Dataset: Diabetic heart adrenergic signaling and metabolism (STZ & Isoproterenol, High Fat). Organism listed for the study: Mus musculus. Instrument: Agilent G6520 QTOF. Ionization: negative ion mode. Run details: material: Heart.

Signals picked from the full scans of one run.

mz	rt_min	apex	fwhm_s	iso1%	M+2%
275.104	16.60	6.5e2	45	-	-
582.363	16.60	5.8e2	15	-	-
176.978	16.61	6.0e2	7	-	-
211.080	16.63	6.5e2	42	-	-
339.035	16.65	8.6e2	76	-	-
515.284	16.65	8.6e2	32	-	-
421.228	16.65	5.8e2	8	-	-
396.864	16.66	7.0e2	9	-	-
233.044	16.68	1.1e3	4	-	-
274.053	16.68	1.1e3	65	-	-
450.311	16.68	8.7e2	11	-	-
491.269	16.68	7.1e2	14	-	-
176.047	16.70	1.1e3	29	-	-
435.283	16.71	1.2e3	16	-	-
273.884	16.71	7.4e2	42	-	-
529.298	16.71	5.7e2	11	-	-
141.017	16.73	7.7e2	10	-	-
431.275	16.73	5.7e2	26	-	-
233.048	16.75	1.0e3	7	-	-
347.212	16.75	7.6e2	52	-	-
235.924	16.75	7.5e2	15	-	-
120.040	16.75	5.9e2	9	-	-
370.870	16.78	7.3e2	54	-	-
330.921	16.78	5.7e2	25	-	-
209.935	16.80	1.2e3	49	-	-
311.905	16.81	7.4e2	22	-	-
257.927	16.83	8.9e2	4	-	-
475.297	16.85	7.4e2	44	-	-
477.273	16.85	7.4e2	23	-	-
306.075	16.85	6.3e2	15	-	-
470.257	16.85	5.6e2	16	-	-
473.284	16.86	1.1e3	14	-	-
396.866	16.86	6.9e2	26	-	-
260.919	16.86	6.1e2	31	-	-
492.317	16.88	5.6e2	14	-	-
490.296	16.90	7.7e2	17	-	-
419.275	16.90	7.3e2	11	-	-
673.357	16.90	6.6e2	11	58	-
93.035	16.90	5.6e2	9	-	-
116.961	16.91	1.2e3	39	-	-
